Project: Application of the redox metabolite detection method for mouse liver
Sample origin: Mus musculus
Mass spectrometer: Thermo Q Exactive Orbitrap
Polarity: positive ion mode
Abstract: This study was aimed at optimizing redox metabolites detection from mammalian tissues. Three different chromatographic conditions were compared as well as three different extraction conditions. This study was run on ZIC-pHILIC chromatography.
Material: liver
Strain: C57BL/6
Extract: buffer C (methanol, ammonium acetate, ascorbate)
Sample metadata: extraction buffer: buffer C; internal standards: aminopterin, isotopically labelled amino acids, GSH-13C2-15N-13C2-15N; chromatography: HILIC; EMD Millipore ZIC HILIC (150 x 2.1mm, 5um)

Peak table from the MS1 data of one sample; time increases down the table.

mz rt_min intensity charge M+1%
184.097 4.27 3.4e4 - -
432.386 4.27 3.4e4 - -
319.284 4.27 3.1e4 - -
616.477 4.27 3.1e4 - -
835.756 4.27 2.9e4 - -
600.520 4.30 8.6e4 - -
267.008 4.30 3.6e4 - -
220.113 4.30 3.4e4 - -
332.005 4.30 3.0e4 - -
305.171 4.30 2.8e4 - -
332.999 4.30 2.8e4 - -
444.405 4.30 2.7e4 - -
229.199 4.30 2.5e4 - -
183.102 4.30 2.4e4 - -
401.114 4.32 3.9e4 - -
164.067 4.32 2.7e4 - -
273.253 4.35 4.1e4 - -
809.740 4.35 3.3e4 - -
416.214 4.35 3.0e4 - -
174.112 4.35 2.6e4 - -
496.421 4.35 2.4e4 - -
157.170 4.37 2.7e5 1 11
234.982 4.37 4.9e4 - -
601.523 4.37 4.5e4 - -
112.051 4.37 3.8e4 - -
312.191 4.37 3.6e4 - -
177.055 4.37 3.3e4 - -
217.107 4.37 3.1e4 - -
766.532 4.37 3.0e4 - -
376.305 4.37 2.8e4 - -
215.103 4.37 2.6e4 - -
274.165 4.40 4.1e4 - -
229.086 4.40 2.8e4 - -
326.378 4.42 4.1e4 - -
176.092 4.42 3.6e4 - -
271.092 4.47 2.0e5 - -
215.139 4.47 5.8e4 - -
520.436 4.47 4.6e4 - -
247.227 4.47 3.4e4 - -
155.118 4.47 3.4e4 - -
169.122 4.47 2.7e4 - -
574.494 4.47 2.5e4 - -
334.113 4.50 1.9e5 1 21
143.082 4.50 8.3e4 - -
293.074 4.50 7.4e4 - -
126.066 4.50 4.0e4 - -
752.514 4.50 3.3e4 - -
158.190 4.50 3.2e4 - -
143.107 4.50 3.1e4 - -
311.037 4.50 2.9e4 - -
289.055 4.52 2.8e5 1 16
297.181 4.52 5.2e4 - -
354.124 4.52 4.3e4 - -
203.103 4.55 1.4e5 - -
137.059 4.55 8.9e4 - -
346.222 4.55 5.2e4 - -
152.057 4.55 3.7e4 - -
446.121 4.57 5.0e4 - -
119.035 4.57 3.7e4 - -
139.075 4.57 2.5e4 - -
260.149 4.60 4.2e4 - -
740.675 4.60 3.8e4 - -
332.999 4.60 2.4e4 - -
171.076 4.62 2.2e5 - -
173.092 4.62 1.1e5 - -
211.996 4.62 8.2e4 - -
360.977 4.62 4.0e4 - -
107.070 4.62 3.9e4 - -
252.123 4.62 3.1e4 - -
417.376 4.62 2.9e4 - -
439.382 4.62 2.4e4 - -
344.206 4.65 1.2e5 - -
128.107 4.65 5.7e4 - -
138.055 4.65 4.9e4 - -
190.014 4.65 4.7e4 - -
178.035 4.65 4.2e4 - -
151.112 4.67 3.8e4 - -
146.081 4.67 2.5e4 - -
427.139 4.70 8.9e4 - -
621.439 4.70 4.4e4 - -
273.253 4.70 3.1e4 - -
166.073 4.72 2.0e5 - -
166.079 4.72 5.8e4 - -
275.075 4.72 5.7e4 - -
206.048 4.72 5.0e4 - -
477.398 4.72 4.8e4 - -
175.108 4.72 4.6e4 - -
210.134 4.72 4.4e4 - -
682.597 4.72 2.5e4 - -
447.347 4.75 1.7e5 1 20
179.107 4.75 4.9e4 - -
211.169 4.75 3.5e4 - -
438.092 4.77 1.6e5 1 27
226.180 4.77 8.4e4 - -
136.048 4.77 6.3e4 - -
179.064 4.77 4.5e4 - -
471.105 4.77 4.5e4 - -
318.191 4.77 4.5e4 - -
251.047 4.77 4.2e4 - -
308.619 4.77 4.0e4 - -
245.149 4.77 3.6e4 - -
297.144 4.77 3.2e4 - -
346.310 4.77 2.5e4 - -
206.066 4.80 7.7e4 - -
242.222 4.80 7.1e4 - -
146.118 4.80 6.2e4 - -
95.060 4.80 5.8e4 - -
90.091 4.80 5.3e4 - -
193.083 4.80 4.7e4 - -
305.303 4.80 3.4e4 - -
85.028 4.80 3.1e4 - -
248.064 4.82 5.8e4 - -
250.188 4.82 4.2e4 - -
186.185 4.82 3.1e4 - -
127.075 4.82 2.6e4 - -
413.124 4.85 2.3e5 - -
149.060 4.85 1.8e5 - -
308.117 4.85 1.5e5 - -
166.079 4.85 1.4e5 - -
190.086 4.85 9.4e4 - -
312.167 4.85 8.9e4 - -
120.076 4.85 7.6e4 - -
305.014 4.85 6.1e4 - -
415.132 4.85 5.1e4 - -
91.054 4.85 4.3e4 - -
804.550 4.85 4.3e4 - -
333.300 4.85 3.8e4 - -
280.105 4.85 3.3e4 - -
233.174 4.85 3.2e4 - -
253.180 4.85 3.1e4 - -
234.149 4.85 2.7e4 - -
210.050 4.87 2.7e5 - -
255.145 4.87 1.4e5 - -
166.080 4.87 1.2e5 - -
167.083 4.87 5.9e4 - -
226.024 4.87 5.7e4 - -
362.211 4.87 4.0e4 - -
370.432 4.87 3.8e4 - -
529.152 4.87 3.4e4 - -
128.101 4.87 3.2e4 - -
103.054 4.90 2.2e5 - -
454.119 4.90 1.7e5 1 20
267.058 4.90 1.7e5 - -
241.154 4.90 1.1e5 - -
298.114 4.90 8.9e4 - -
476.101 4.90 6.2e4 - -
74.060 4.90 3.2e4 - -
242.284 4.90 3.2e4 - -
600.468 4.90 2.9e4 - -
195.049 4.92 2.4e5 - -
113.035 4.92 1.8e5 - -
118.065 4.92 1.4e5 - -
131.049 4.92 1.3e5 - -
250.051 4.92 1.2e5 - -
415.098 4.92 9.5e4 - -
408.272 4.92 9.3e4 - -
211.023 4.92 6.8e4 - -
120.085 4.92 6.3e4 - -
158.111 4.92 5.9e4 - -
175.111 4.92 5.9e4 - -
533.111 4.92 5.6e4 - -
521.381 4.92 5.3e4 - -
245.076 4.92 4.7e4 - -
330.059 4.92 4.5e4 - -
237.105 4.92 4.2e4 - -
121.078 4.92 4.1e4 - -
166.143 4.92 3.6e4 - -
479.052 4.92 3.4e4 - -
425.364 4.92 3.1e4 - -
103.956 4.92 2.9e4 - -
340.267 4.92 2.6e4 - -
172.141 4.92 2.5e4 - -
289.040 4.95 2.5e5 - -
218.125 4.95 4.9e4 - -
220.182 4.95 2.9e4 - -
371.032 4.98 5.6e4 - -
169.170 4.98 4.9e4 - -
107.049 4.98 4.1e4 - -
187.108 4.98 4.1e4 - -
177.055 4.98 3.1e4 - -
75.093 4.98 3.0e4 - -
229.154 5.00 1.6e5 - -
311.022 5.00 6.4e4 - -
261.121 5.00 5.5e4 - -
74.099 5.00 5.1e4 - -
160.122 5.00 4.1e4 - -
289.176 5.00 3.4e4 - -
654.565 5.00 3.1e4 - -
285.200 5.00 3.1e4 - -
752.514 5.00 3.0e4 - -
220.133 5.00 2.5e4 - -
254.124 5.03 1.1e5 - -
339.264 5.03 1.0e5 - -
302.124 5.03 8.5e4 - -
344.088 5.03 6.9e4 - -
380.241 5.03 6.4e4 - -
274.035 5.03 6.0e4 - -
449.294 5.03 5.3e4 - -
130.061 5.03 4.2e4 - -
629.553 5.03 3.2e4 - -
154.086 5.03 2.9e4 - -
137.040 5.05 8.0e4 - -
309.227 5.05 4.3e4 - -
250.042 5.05 4.2e4 - -
157.134 5.05 3.3e4 - -
252.123 5.05 3.2e4 - -
256.175 5.05 3.1e4 - -
114.055 5.05 2.9e4 - -
185.117 5.05 2.6e4 - -
263.110 5.08 6.0e4 - -
284.331 5.08 3.5e4 - -
173.154 5.10 2.8e4 - -
130.086 5.13 1.6e5 - -
130.123 5.13 1.0e5 - -
570.457 5.13 5.9e4 - -
246.133 5.13 3.3e4 - -
177.091 5.13 2.9e4 - -
127.016 5.13 2.8e4 - -
254.049 5.13 2.5e4 - -
215.103 5.13 2.4e4 - -
139.098 5.15 8.7e4 - -
346.310 5.15 2.8e4 - -
74.060 5.15 2.7e4 - -
193.159 5.15 2.7e4 - -
201.052 5.18 9.8e4 - -
322.106 5.18 6.8e4 - -
209.154 5.18 5.9e4 - -
139.018 5.18 5.8e4 - -
137.088 5.18 4.7e4 - -
72.081 5.18 3.9e4 - -
211.169 5.18 3.5e4 - -
612.181 5.18 3.0e4 - -
241.128 5.18 2.9e4 - -
143.107 5.18 2.9e4 - -
336.105 5.18 2.8e4 - -
137.040 5.20 1.6e5 - -
403.305 5.20 8.5e4 - -
422.383 5.20 3.0e4 - -
478.389 5.20 2.6e4 - -
223.034 5.20 2.6e4 - -
288.253 5.20 2.5e4 - -
137.052 5.23 1.6e5 - -
144.927 5.23 9.2e4 - -
429.132 5.23 8.8e4 - -
231.097 5.23 6.4e4 - -
137.003 5.23 4.8e4 - -
240.109 5.23 4.5e4 - -
102.055 5.23 3.8e4 - -
158.190 5.23 3.2e4 - -
510.311 5.23 3.1e4 - -
181.010 5.25 9.7e4 - -
143.154 5.25 8.4e4 - -
112.051 5.25 6.6e4 - -
296.069 5.25 6.4e4 - -
177.000 5.25 4.1e4 - -
334.338 5.25 3.7e4 - -
529.152 5.25 3.2e4 - -
287.221 5.25 2.8e4 - -
410.186 5.25 2.4e4 - -
149.064 5.28 1.0e5 - -
364.136 5.28 4.7e4 - -
303.071 5.28 4.2e4 - -
202.992 5.28 3.2e4 - -
123.117 5.28 3.2e4 - -
137.053 5.30 1.1e5 - -
200.054 5.30 1.0e5 - -
160.025 5.30 5.2e4 - -
183.101 5.30 4.1e4 - -
357.283 5.30 3.8e4 - -
305.171 5.30 2.7e4 - -
228.098 5.33 8.7e4 - -
332.999 5.33 3.5e4 - -
378.357 5.33 3.2e4 - -
280.162 5.33 2.9e4 - -
304.175 5.35 4.5e4 - -
200.128 5.35 4.0e4 - -
169.097 5.35 3.8e4 - -
172.141 5.35 3.3e4 - -
557.246 5.35 3.1e4 - -
135.081 5.35 2.9e4 - -
197.154 5.35 2.8e4 - -
448.350 5.35 2.7e4 - -
244.111 5.38 1.0e5 - -
166.097 5.38 5.5e4 - -
116.107 5.38 3.5e4 - -
220.182 5.38 3.3e4 - -
298.096 5.38 2.5e4 - -
270.279 5.38 2.4e4 - -
178.086 5.40 7.0e4 - -
268.140 5.43 1.5e5 - -
337.145 5.43 4.1e4 - -
169.122 5.43 3.3e4 - -
332.005 5.43 2.6e4 - -
144.096 5.45 8.2e4 - -
256.097 5.45 5.7e4 - -
493.350 5.45 5.6e4 - -
132.096 5.45 4.3e4 - -
226.159 5.45 3.4e4 - -
186.185 5.45 3.1e4 - -
247.227 5.45 3.0e4 - -
277.237 5.45 3.0e4 - -
411.180 5.45 2.6e4 - -
74.099 5.48 4.8e4 - -
107.070 5.48 4.0e4 - -
157.134 5.48 3.2e4 - -
432.387 5.48 2.9e4 - -
177.069 5.48 2.8e4 - -
928.831 5.50 4.5e4 - -
146.109 5.50 3.6e4 - -
685.202 5.50 2.8e4 - -
168.138 5.50 2.6e4 - -
145.099 5.53 6.1e4 - -
202.155 5.53 4.6e4 - -
174.992 5.53 3.7e4 - -
144.108 5.55 1.1e5 - -
132.107 5.55 6.1e4 - -
144.175 5.55 2.6e4 - -
217.068 5.58 1.0e5 - -
209.092 5.58 7.7e4 - -
329.142 5.58 6.6e4 - -
89.071 5.58 5.8e4 - -
259.103 5.58 5.7e4 - -
261.121 5.58 5.0e4 - -
602.462 5.58 5.0e4 - -
630.493 5.58 4.7e4 - -
321.042 5.58 3.9e4 - -
74.060 5.58 3.5e4 - -
173.119 5.58 3.3e4 - -
282.030 5.58 3.1e4 - -
313.100 5.58 2.9e4 - -
537.355 5.58 2.5e4 - -
144.096 5.60 1.0e5 - -
159.117 5.60 4.9e4 - -
444.308 5.60 3.4e4 - -
159.157 5.60 3.4e4 - -
357.283 5.60 3.2e4 - -
284.331 5.60 3.1e4 - -
132.097 5.63 7.6e4 - -
144.108 5.63 7.4e4 - -
252.123 5.63 3.7e4 - -
370.233 5.63 3.3e4 - -
138.091 5.63 2.9e4 - -
280.104 5.65 3.2e4 - -
261.043 5.65 3.1e4 - -
780.549 5.65 3.0e4 - -
281.085 5.65 2.9e4 - -
196.126 5.65 2.7e4 - -
85.028 5.68 1.7e5 - -
216.058 5.68 1.0e5 - -
219.170 5.68 6.2e4 - -
115.123 5.68 4.9e4 - -
758.219 5.68 3.5e4 - -
271.140 5.68 3.4e4 - -
426.209 5.68 3.3e4 - -
762.589 5.68 3.3e4 - -
118.069 5.68 3.2e4 - -
225.087 5.68 2.8e4 - -
173.092 5.70 2.4e5 - -
155.081 5.70 1.4e5 - -
250.051 5.70 6.0e4 - -
580.323 5.70 5.6e4 - -
133.099 5.70 4.4e4 - -
421.321 5.70 4.2e4 - -
410.186 5.70 4.1e4 - -
134.106 5.70 3.9e4 - -
820.736 5.70 3.6e4 - -
712.643 5.70 3.5e4 - -
665.465 5.70 3.5e4 - -
177.091 5.70 3.2e4 - -
253.129 5.70 3.1e4 - -
305.303 5.70 3.0e4 - -
253.179 5.70 3.0e4 - -
228.207 5.70 3.0e4 - -
900.799 5.70 2.6e4 - -
252.188 5.70 2.6e4 - -
710.136 5.73 4.2e4 - -
483.408 5.73 3.3e4 - -
229.061 5.73 3.3e4 - -
688.155 5.78 1.8e5 - -
213.160 5.78 5.7e4 - -
125.096 5.78 3.7e4 - -
137.040 5.80 1.3e5 - -
146.165 5.80 8.4e4 - -
588.446 5.80 6.5e4 - -
357.187 5.80 6.5e4 - -
174.998 5.80 4.3e4 - -
319.140 5.80 4.1e4 - -
99.055 5.80 3.5e4 - -
76.076 5.83 1.1e5 - -
168.077 5.83 5.8e4 - -
157.061 5.83 4.4e4 - -
140.002 5.83 3.5e4 - -
204.139 5.85 2.4e5 - -
202.119 5.85 2.3e5 - -
204.203 5.85 1.7e5 - -
204.145 5.85 9.6e4 - -
116.071 5.85 9.4e4 - -
282.221 5.85 7.4e4 - -
329.025 5.85 5.5e4 - -
611.184 5.85 5.2e4 - -
